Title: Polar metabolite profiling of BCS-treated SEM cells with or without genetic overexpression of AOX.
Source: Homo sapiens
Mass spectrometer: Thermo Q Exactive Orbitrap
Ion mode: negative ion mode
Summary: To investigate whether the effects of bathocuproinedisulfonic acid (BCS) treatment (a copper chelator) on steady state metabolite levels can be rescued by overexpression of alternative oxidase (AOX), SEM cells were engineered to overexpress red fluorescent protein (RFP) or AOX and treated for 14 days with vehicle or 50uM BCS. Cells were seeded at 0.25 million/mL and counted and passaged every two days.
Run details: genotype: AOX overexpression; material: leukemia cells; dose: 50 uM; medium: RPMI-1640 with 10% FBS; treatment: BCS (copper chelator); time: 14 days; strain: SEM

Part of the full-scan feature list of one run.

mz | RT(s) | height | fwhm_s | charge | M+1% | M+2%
489.966 | 747 | 8.1e4 | 5 | - | - | -
370.001 | 747 | 7.3e4 | 5 | - | - | -
410.046 | 747 | 7.3e4 | 5 | - | - | -
251.971 | 747 | 6.8e4 | 5 | - | - | -
251.470 | 748 | 3.3e5 | 11 | - | - | -
381.048 | 748 | 2.7e5 | 11 | 1 | 7 | -
503.946 | 748 | 2.1e5 | 12 | - | - | -
359.043 | 748 | 1.9e5 | 3 | - | - | -
170.995 | 748 | 1.6e5 | 17 | - | - | -
396.001 | 748 | 1.5e5 | 18 | - | - | -
113.024 | 748 | 1.5e5 | 121 | - | - | -
98.025 | 748 | 1.3e5 | 324 | - | - | -
375.038 | 748 | 9.6e4 | 5 | - | - | -
278.998 | 748 | 9.0e4 | 5 | - | - | -
322.980 | 748 | 9.0e4 | 5 | - | - | -
503.053 | 748 | 7.6e4 | 3 | - | - | -
234.158 | 748 | 6.6e4 | 5 | - | - | -
257.981 | 749 | 3.8e5 | 5 | - | - | -
364.991 | 749 | 3.8e5 | 3 | - | - | -
307.989 | 749 | 1.1e5 | 5 | - | - | -
219.968 | 750 | 5.2e5 | 24 | - | - | -
458.902 | 750 | 3.4e5 | 23 | - | - | -
239.060 | 750 | 2.0e5 | 23 | - | - | -
349.041 | 750 | 1.7e5 | 12 | - | - | -
236.997 | 750 | 1.4e5 | 8 | - | - | -
259.961 | 750 | 1.2e5 | 9 | - | - | -
92.022 | 750 | 1.0e5 | 326 | - | - | -
500.972 | 750 | 9.6e4 | 10 | - | - | -
380.052 | 750 | 9.2e4 | 5 | - | - | -
263.475 | 750 | 7.8e4 | 5 | - | - | -
408.046 | 750 | 6.5e4 | 11 | - | - | -
440.945 | 751 | 9.5e4 | 20 | - | - | -
185.112 | 751 | 1.2e5 | 333 | - | - | -
337.041 | 751 | 9.1e4 | 6 | - | - | -
276.983 | 751 | 8.5e4 | 9 | - | - | -
117.019 | 753 | 5.7e5 | 65 | - | - | -
171.987 | 753 | 9.2e4 | 17 | - | - | -
149.009 | 753 | 8.1e4 | 318 | - | - | -
183.103 | 753 | 8.0e4 | 169 | - | - | -
326.060 | 753 | 7.4e4 | 5 | - | - | -
169.087 | 753 | 7.3e4 | 324 | - | - | -
304.079 | 754 | 3.1e5 | 9 | 1 | 12 | -
85.029 | 754 | 5.1e5 | 15 | - | - | -
182.009 | 754 | 1.6e5 | 34 | - | - | -
286.068 | 754 | 9.6e4 | 8 | - | - | -
166.014 | 754 | 9.4e4 | 166 | - | - | -
198.066 | 754 | 7.9e4 | 5 | - | - | -
354.960 | 754 | 6.6e4 | 12 | - | - | -
319.031 | 756 | 3.0e5 | 13 | - | - | -
286.919 | 756 | 2.1e5 | 26 | - | - | -
73.029 | 756 | 1.6e5 | 181 | - | - | -
154.003 | 756 | 1.2e5 | 11 | - | - | -
185.155 | 756 | 1.1e5 | 332 | - | - | -
461.057 | 756 | 9.9e4 | 12 | - | - | -
250.144 | 756 | 7.3e4 | 54 | - | - | -
130.023 | 757 | 1.5e5 | 17 | - | - | -
339.057 | 757 | 1.3e5 | 12 | - | - | -
112.988 | 759 | 2.2e5 | 8 | - | - | -
185.987 | 759 | 8.1e4 | 119 | - | - | -
96.960 | 759 | 7.1e4 | 9 | - | - | -
185.082 | 761 | 1.1e5 | 323 | - | - | -
150.002 | 761 | 7.8e4 | 128 | - | - | -
198.060 | 761 | 7.4e4 | 6 | - | - | -
89.024 | 762 | 7.7e5 | 71 | - | - | -
391.032 | 762 | 7.4e5 | 4 | - | - | -
138.986 | 762 | 6.1e5 | 6 | - | - | -
229.986 | 762 | 4.0e5 | 4 | - | - | -
570.997 | 762 | 3.8e5 | 4 | - | - | -
359.043 | 762 | 3.7e5 | 3 | - | - | -
351.057 | 762 | 3.3e5 | 3 | 1 | 12 | -
88.988 | 762 | 2.7e5 | 6 | - | - | -
260.992 | 762 | 2.5e5 | 3 | - | - | -
350.975 | 762 | 2.0e5 | 4 | - | - | -
275.013 | 762 | 1.9e5 | 3 | - | - | -
393.049 | 762 | 1.9e5 | 3 | 1 | 8 | -
175.033 | 762 | 1.9e5 | 8 | - | - | -
375.038 | 762 | 1.6e5 | 4 | - | - | -
367.052 | 762 | 1.6e5 | 14 | - | - | -
133.014 | 762 | 1.6e5 | 14 | - | - | -
179.056 | 762 | 1.5e5 | 28 | - | - | -
175.016 | 762 | 1.4e5 | 6 | - | - | -
362.993 | 762 | 1.4e5 | 3 | - | - | -
122.025 | 762 | 1.4e5 | 341 | - | - | -
175.031 | 762 | 1.4e5 | 6 | - | - | -
388.945 | 762 | 1.3e5 | 40 | - | - | -
592.940 | 762 | 1.2e5 | 4 | - | - | -
146.046 | 762 | 1.1e5 | 6 | - | - | -
321.001 | 762 | 1.0e5 | 3 | - | - | -
197.007 | 762 | 1.0e5 | 6 | - | - | -
144.111 | 762 | 9.9e4 | 317 | - | - | -
177.092 | 762 | 9.5e4 | 17 | - | - | -
185.118 | 762 | 9.5e4 | 138 | - | - | -
373.039 | 762 | 9.0e4 | 5 | - | - | -
114.019 | 762 | 8.9e4 | 326 | - | - | -
213.186 | 762 | 8.5e4 | 323 | - | - | -
503.053 | 762 | 8.1e4 | 3 | - | - | -
426.937 | 762 | 8.1e4 | 6 | - | - | -
127.040 | 762 | 7.0e4 | 99 | - | - | -
410.959 | 762 | 6.4e4 | 8 | - | - | -
142.999 | 764 | 8.8e4 | 163 | - | - | -
516.965 | 764 | 8.3e4 | 20 | - | - | -
197.997 | 764 | 7.2e4 | 11 | - | - | -
416.946 | 765 | 9.7e4 | 6 | - | - | -
422.087 | 765 | 8.1e4 | 9 | - | - | -
503.981 | 765 | 6.5e4 | 24 | - | - | -
565.098 | 765 | 7.9e4 | 31 | 1 | 27 | -
111.009 | 768 | 6.4e5 | 46 | - | - | -
147.030 | 768 | 5.9e5 | 40 | - | - | -
112.988 | 768 | 2.9e5 | 8 | - | - | -
173.082 | 768 | 7.2e4 | 320 | - | - | -
131.071 | 768 | 6.4e4 | 321 | - | - | -
116.983 | 770 | 1.2e6 | 20 | - | - | -
199.008 | 770 | 1.5e5 | 60 | - | - | -
201.113 | 770 | 6.8e4 | 310 | - | - | -
217.018 | 771 | 2.5e5 | 19 | - | - | -
178.992 | 771 | 6.6e4 | 240 | - | - | -
172.025 | 773 | 8.8e5 | 19 | 1 | 6 | -
125.024 | 773 | 4.8e5 | 25 | 1 | 7 | -
337.041 | 773 | 1.3e5 | 12 | 1 | 12 | -
169.014 | 773 | 1.1e5 | 25 | - | - | -
97.029 | 773 | 1.1e5 | 26 | - | - | -
392.047 | 774 | 4.2e5 | 22 | - | - | -
257.981 | 774 | 1.4e5 | 4 | - | - | -
356.026 | 776 | 6.9e4 | 17 | - | - | -
138.020 | 778 | 1.5e6 | 9 | - | - | -
361.041 | 779 | 9.0e4 | 12 | - | - | -
312.036 | 779 | 7.9e5 | 14 | 1 | 12 | -
112.988 | 779 | 1.9e5 | 9 | - | - | -
415.873 | 782 | 1.1e5 | 22 | - | - | -
160.893 | 782 | 2.4e5 | 26 | - | - | -
159.894 | 782 | 2.3e5 | 33 | - | - | -
418.872 | 782 | 1.5e5 | 24 | - | - | -
417.871 | 782 | 8.5e4 | 17 | - | - | -
240.871 | 784 | 8.8e5 | 25 | - | - | -
238.870 | 784 | 6.0e5 | 31 | - | - | -
237.871 | 784 | 5.4e5 | 31 | - | - | -
162.893 | 784 | 3.7e5 | 31 | - | - | -
242.873 | 784 | 3.4e5 | 32 | - | - | -
239.871 | 784 | 3.2e5 | 29 | - | - | -
156.895 | 784 | 2.0e5 | 33 | - | - | -
421.872 | 784 | 2.0e5 | 22 | 1 | 11 | 45
579.028 | 784 | 1.6e5 | 10 | - | - | -
419.871 | 784 | 1.6e5 | 22 | - | - | -
158.893 | 784 | 1.4e5 | 26 | - | - | -
420.873 | 784 | 9.9e4 | 19 | - | - | -
271.472 | 784 | 9.5e4 | 19 | - | - | -
521.983 | 785 | 6.9e5 | 17 | 1 | 12 | -
234.872 | 785 | 5.2e5 | 32 | - | - | -
543.951 | 785 | 3.4e5 | 17 | 1 | 28 | 22
236.870 | 785 | 3.4e5 | 28 | - | - | -
229.959 | 785 | 2.1e5 | 19 | - | - | -
164.895 | 785 | 1.5e5 | 31 | - | - | -
161.894 | 785 | 1.4e5 | 34 | - | - | -
318.848 | 785 | 1.0e5 | 29 | - | - | -
501.851 | 785 | 6.5e4 | 19 | - | - | -
315.848 | 786 | 6.5e4 | 26 | - | - | -
138.020 | 787 | 1.5e6 | 39 | - | - | -
89.024 | 787 | 7.2e5 | 29 | - | - | -
349.041 | 787 | 5.1e5 | 15 | 1 | 14 | -
499.849 | 787 | 1.6e5 | 17 | 1 | 22 | -
497.848 | 787 | 1.4e5 | 19 | - | - | -
496.849 | 787 | 1.2e5 | 16 | - | - | -
493.850 | 787 | 8.5e4 | 19 | - | - | -
498.849 | 787 | 8.4e4 | 17 | - | - | -
199.097 | 787 | 6.8e4 | 320 | - | - | -
495.848 | 787 | 6.7e4 | 20 | - | - | -
189.004 | 788 | 1.4e6 | 12 | 1 | 7 | -
257.981 | 788 | 3.1e5 | 4 | - | - | -
187.098 | 790 | 9.3e4 | 327 | - | - | -
208.976 | 790 | 8.7e4 | 11 | - | - | -
163.061 | 790 | 7.4e4 | 324 | - | - | -
175.033 | 790 | 6.4e4 | 54 | - | - | -
112.988 | 791 | 2.1e5 | 9 | - | - | -
316.848 | 791 | 7.2e4 | 31 | - | - | -
348.029 | 791 | 6.9e4 | 14 | - | - | -
75.009 | 793 | 5.3e5 | 8 | - | - | -
347.026 | 793 | 4.4e5 | 15 | - | - | -
137.024 | 793 | 7.7e4 | 317 | - | - | -
187.966 | 793 | 7.6e4 | 14 | - | - | -
257.981 | 798 | 7.8e4 | 5 | - | - | -
215.997 | 802 | 8.2e4 | 20 | - | - | -
89.024 | 805 | 6.4e5 | 9 | - | - | -
337.041 | 805 | 7.2e4 | 12 | - | - | -
136.964 | 805 | 6.8e4 | 20 | - | - | -
147.030 | 809 | 5.6e5 | 171 | - | - | -
91.022 | 810 | 1.6e6 | 36 | - | - | -
112.988 | 810 | 1.8e5 | 17 | - | - | -
93.001 | 810 | 8.2e4 | 321 | - | - | -
231.948 | 813 | 1.3e5 | 14 | - | - | -
153.112 | 819 | 1.3e5 | 19 | - | - | -
75.009 | 821 | 5.2e5 | 126 | - | - | -
110.025 | 821 | 3.8e5 | 258 | - | - | -
229.976 | 822 | 1.8e5 | 83 | - | - | -
345.058 | 822 | 1.8e5 | 11 | - | - | -
205.160 | 822 | 9.7e4 | 329 | - | - | -
441.943 | 824 | 1.3e5 | 9 | - | - | -
240.051 | 825 | 6.8e5 | 9 | 1 | 11 | 2
447.942 | 825 | 1.9e5 | 10 | 1 | 15 | 43
445.941 | 825 | 1.6e5 | 10 | - | - | -
444.942 | 825 | 1.4e5 | 9 | - | - | -
502.013 | 825 | 1.3e5 | 8 | 1 | 24 | -
446.943 | 825 | 9.0e4 | 11 | - | - | -
443.942 | 825 | 6.7e4 | 10 | - | - | -
342.045 | 826 | 7.2e5 | 12 | 1 | 13 | -
663.116 | 826 | 2.1e5 | 8 | 1 | 26 | -
216.051 | 826 | 2.1e5 | 11 | - | - | -
424.036 | 826 | 1.5e5 | 9 | 1 | 17 | -
685.100 | 826 | 1.1e5 | 8 | 1 | 27 | -
284.041 | 826 | 6.5e4 | 9 | - | - | -
364.027 | 827 | 1.8e5 | 12 | - | - | -
358.018 | 827 | 8.7e4 | 11 | - | - | -
89.024 | 827 | 6.7e5 | 28 | 1 | 5 | -
111.009 | 827 | 5.8e5 | 62 | - | - | -
159.528 | 827 | 1.5e5 | 9 | - | - | -
146.046 | 827 | 8.6e4 | 14 | - | - | -
172.062 | 827 | 6.9e4 | 12 | - | - | -
289.019 | 829 | 9.1e4 | 12 | - | - | -
516.966 | 829 | 8.3e4 | 17 | - | - | -
112.988 | 830 | 1.6e5 | 5 | - | - | -
91.022 | 841 | 1.5e6 | 8 | - | - | -
112.988 | 846 | 1.7e5 | 8 | - | - | -
235.079 | 847 | 7.2e4 | 22 | - | - | -
347.026 | 849 | 3.3e5 | 17 | 1 | 15 | -
195.086 | 849 | 2.5e5 | 23 | - | - | -
319.013 | 849 | 6.4e4 | 18 | - | - | -
174.108 | 850 | 1.5e5 | 20 | - | - | -
379.206 | 851 | 1.1e5 | 14 | - | - | -
91.022 | 852 | 1.4e6 | 9 | - | - | -
183.113 | 852 | 1.2e6 | 20 | - | - | -
138.020 | 852 | 1.2e6 | 65 | - | - | -
131.082 | 852 | 4.6e5 | 20 | - | - | -
138.093 | 852 | 2.0e5 | 18 | - | - | -
205.094 | 852 | 1.3e5 | 20 | - | - | -
369.198 | 852 | 1.1e5 | 15 | - | - | -
178.060 | 855 | 9.4e4 | 23 | - | - | -
112.988 | 860 | 1.4e5 | 5 | - | - | -
237.124 | 860 | 1.2e5 | 320 | - | - | -
91.022 | 861 | 1.5e6 | 6 | - | - | -
89.024 | 861 | 7.2e5 | 42 | - | - | -
195.906 | 864 | 8.1e4 | 50 | - | - | -
112.988 | 866 | 1.6e5 | 6 | - | - | -
442.932 | 866 | 7.8e4 | 17 | 1 | 21 | -
194.906 | 867 | 4.7e5 | 51 | - | - | -
116.928 | 867 | 3.6e5 | 47 | - | - | -
105.019 | 869 | 3.5e5 | 37 | - | - | -
254.981 | 875 | 4.3e5 | 12 | 1 | 7 | -
272.883 | 881 | 1.4e5 | 42 | - | - | -
519.049 | 883 | 9.7e4 | 14 | - | - | -
213.999 | 884 | 2.4e5 | 151 | - | - | -
111.009 | 886 | 5.0e5 | 34 | - | - | -
112.988 | 886 | 1.9e5 | 5 | - | - | -
91.022 | 888 | 1.5e6 | 11 | - | - | -
89.024 | 891 | 6.4e5 | 16 | - | - | -
258.921 | 903 | 1.1e5 | 255 | - | - | -
254.981 | 904 | 1.1e5 | 12 | - | - | -
99.009 | 906 | 3.8e5 | 171 | - | - | -
112.988 | 906 | 1.8e5 | 8 | - | - | -
89.024 | 908 | 6.5e5 | 11 | - | - | -
166.054 | 914 | 1.9e5 | 327 | - | - | -
112.988 | 914 | 1.2e5 | 8 | - | - | -
238.891 | 914 | 1.2e5 | 15 | - | - | -
378.988 | 919 | 2.9e5 | 16 | - | - | -
366.970 | 920 | 8.1e4 | 21 | - | - | -
213.981 | 920 | 3.9e5 | 28 | - | - | -
432.942 | 920 | 1.4e5 | 16 | - | - | -
167.975 | 920 | 1.0e5 | 17 | - | - | -
212.973 | 920 | 9.2e4 | 19 | - | - | -
168.984 | 922 | 1.0e5 | 20 | - | - | -
426.956 | 923 | 1.1e5 | 3 | 1 | 10 | -
322.980 | 923 | 8.6e4 | 19 | - | - | -
75.009 | 926 | 4.5e5 | 37 | - | - | -
198.954 | 926 | 8.4e4 | 283 | - | - | -
138.020 | 928 | 1.0e6 | 45 | - | - | -
89.024 | 928 | 6.8e5 | 25 | - | - | -
105.019 | 928 | 3.5e5 | 65 | - | - | -
112.988 | 928 | 1.5e5 | 5 | - | - | -
444.947 | 931 | 1.1e5 | 20 | - | - | -
112.988 | 933 | 1.6e5 | 5 | - | - | -
141.002 | 937 | 1.4e5 | 16 | - | - | -
335.008 | 939 | 6.8e4 | 20 | - | - | -
129.092 | 940 | 2.5e5 | 123 | - | - | -
135.945 | 940 | 1.1e5 | 235 | - | - | -
111.009 | 943 | 4.8e5 | 17 | - | - | -
112.988 | 945 | 1.8e5 | 12 | - | - | -
351.003 | 945 | 6.7e4 | 16 | - | - | -
271.987 | 948 | 1.1e5 | 12 | - | - | -
91.022 | 956 | 1.5e6 | 8 | - | - | -
111.009 | 956 | 5.1e5 | 19 | - | - | -
147.030 | 956 | 4.4e5 | 127 | - | - | -
406.902 | 957 | 1.2e5 | 134 | 1 | 26 | -
389.475 | 957 | 6.4e4 | 20 | - | - | -
105.019 | 962 | 3.5e5 | 30 | - | - | -
112.988 | 962 | 1.4e5 | 16 | - | - | -
75.009 | 964 | 3.6e5 | 8 | - | - | -
363.977 | 964 | 2.6e5 | 15 | - | - | -
91.022 | 965 | 1.5e6 | 6 | - | - | -
89.024 | 965 | 6.4e5 | 8 | - | - | -
89.024 | 973 | 6.9e5 | 8 | - | - | -
111.009 | 973 | 4.9e5 | 6 | - | - | -
154.947 | 976 | 1.9e5 | 226 | - | - | -
172.958 | 978 | 5.4e5 | 232 | - | - | -
232.925 | 978 | 1.2e5 | 95 | - | - | -
111.009 | 979 | 4.5e5 | 11 | - | - | -
89.024 | 981 | 6.3e5 | 6 | - | - | -
90.971 | 981 | 9.0e4 | 277 | - | - | -
112.988 | 989 | 1.5e5 | 6 | - | - | -
91.022 | 992 | 1.5e6 | 30 | - | - | -
138.020 | 993 | 9.4e5 | 28 | - | - | -
111.009 | 995 | 4.7e5 | 9 | - | - | -
111.009 | 1000 | 4.9e5 | 19 | - | - | -
328.925 | 1007 | 1.7e5 | 165 | - | - | -
250.947 | 1007 | 1.2e5 | 137 | - | - | -
75.009 | 1009 | 3.9e5 | 37 | - | - | -
156.943 | 1012 | 6.6e4 | 210 | - | - | -
89.024 | 1014 | 7.1e5 | 34 | - | - | -
91.022 | 1015 | 1.5e6 | 9 | - | - | -
111.009 | 1017 | 4.5e5 | 8 | - | - | -
314.886 | 1020 | 7.7e4 | 123 | - | - | -
112.988 | 1023 | 1.1e5 | 6 | - | - | -
89.024 | 1028 | 6.6e5 | 12 | - | - | -
154.960 | 1032 | 7.0e4 | 148 | - | - | -
89.024 | 1034 | 6.4e5 | 6 | - | - | -
111.009 | 1035 | 4.7e5 | 12 | - | - | -
89.024 | 1040 | 6.5e5 | 6 | - | - | -
129.092 | 1042 | 2.7e5 | 31 | - | - | -
94.993 | 1045 | 2.3e5 | 83 | - | - | -
89.024 | 1046 | 6.7e5 | 22 | - | - | -
111.009 | 1046 | 4.8e5 | 23 | - | - | -
254.919 | 1046 | 7.4e4 | 78 | - | - | -
394.965 | 1055 | 1.1e6 | 35 | 1 | 15 | 8
335.017 | 1055 | 6.7e4 | 61 | - | - | -
172.970 | 1056 | 9.5e4 | 126 | - | - | -
244.906 | 1057 | 7.1e4 | 36 | - | - | -
204.913 | 1059 | 7.7e4 | 71 | - | - | -
94.993 | 1062 | 2.4e5 | 23 | - | - | -
91.022 | 1067 | 1.5e6 | 41 | - | - | -
89.024 | 1067 | 7.8e5 | 72 | - | - | -
140.978 | 1067 | 4.9e5 | 5 | - | - | -
99.009 | 1067 | 3.7e5 | 21 | - | - | -
105.019 | 1067 | 3.3e5 | 104 | - | - | -
129.092 | 1067 | 2.6e5 | 115 | - | - | -
112.988 | 1067 | 1.3e5 | 20 | - | - | -
134.046 | 1068 | 6.6e4 | 289 | - | - | -
188.930 | 1070 | 1.0e5 | 7 | - | - | -
789.742 | 1070 | 9.3e4 | 6 | - | - | -
109.041 | 1070 | 9.0e4 | 278 | - | - | -
96.977 | 1070 | 9.0e4 | 324 | - | - | -
86.025 | 1070 | 8.1e4 | 154 | - | - | -
112.999 | 1070 | 6.7e4 | 31 | - | - | -
232.924 | 1071 | 1.4e5 | 4 | - | - | -
127.003 | 1073 | 1.8e5 | 12 | - | - | -
122.963 | 1073 | 1.4e5 | 7 | - | - | -
120.972 | 1073 | 1.1e5 | 25 | - | - | -
200.957 | 1073 | 1.0e5 | 10 | - | - | -
166.040 | 1073 | 7.8e4 | 321 | - | - | -
182.923 | 1074 | 2.5e5 | 15 | - | - | -
372.894 | 1074 | 1.4e5 | 9 | - | - | -
257.922 | 1074 | 1.4e5 | 18 | - | - | -
71.013 | 1074 | 1.2e5 | 10 | - | - | -
246.898 | 1076 | 7.3e5 | 22 | - | - | -
188.948 | 1076 | 2.0e5 | 9 | - | - | -
555.808 | 1076 | 8.2e4 | 5 | - | - | -
76.199 | 1076 | 6.8e4 | 6 | - | - | -
248.895 | 1077 | 2.4e5 | 24 | - | - | -
163.014 | 1077 | 1.6e5 | 7 | - | - | -
683.778 | 1077 | 1.1e5 | 22 | - | - | -
139.001 | 1077 | 8.5e4 | 18 | - | - | -
523.864 | 1077 | 7.0e4 | 4 | - | - | -
400.655 | 1077 | 6.8e4 | 7 | - | - | -
454.851 | 1077 | 6.5e4 | 9 | - | - | -
362.891 | 1078 | 7.7e5 | 23 | - | - | -
392.855 | 1078 | 4.5e5 | 19 | - | - | -
295.405 | 1078 | 3.6e5 | 20 | - | - | -
294.919 | 1078 | 3.1e5 | 22 | - | - | -
228.941 | 1078 | 2.4e5 | 10 | - | - | -
458.826 | 1078 | 2.4e5 | 23 | - | - | -
354.859 | 1078 | 2.3e5 | 12 | - | - | -
288.887 | 1078 | 2.3e5 | 19 | - | - | -
898.209 | 1078 | 2.0e5 | 21 | - | - | -
498.819 | 1078 | 1.9e5 | 11 | - | - | -
229.021 | 1078 | 1.7e5 | 9 | - | - | -
220.918 | 1078 | 1.7e5 | 11 | - | - | -
628.830 | 1078 | 1.6e5 | 16 | - | - | -
242.947 | 1078 | 1.4e5 | 25 | - | - | -
70.312 | 1078 | 1.3e5 | 13 | - | - | -
311.938 | 1078 | 1.2e5 | 19 | - | - | -
228.950 | 1078 | 1.1e5 | 23 | - | - | -
386.881 | 1078 | 1.1e5 | 4 | - | - | -
369.386 | 1078 | 1.1e5 | 8 | - | - | -
85.751 | 1078 | 9.7e4 | 13 | - | - | -
284.958 | 1078 | 9.3e4 | 6 | - | - | -
76.200 | 1078 | 8.8e4 | 6 | - | - | -
359.891 | 1078 | 8.7e4 | 9 | - | - | -
250.145 | 1078 | 7.8e4 | 4 | - | - | -
500.815 | 1078 | 6.7e4 | 9 | - | - | -
489.852 | 1078 | 6.4e4 | 4 | - | - | -
567.831 | 1080 | 2.0e5 | 13 | - | - | -
375.922 | 1080 | 9.6e4 | 23 | - | - | -
482.871 | 1080 | 1.2e6 | 23 | - | - | -
441.864 | 1080 | 1.1e6 | 22 | - | - | -
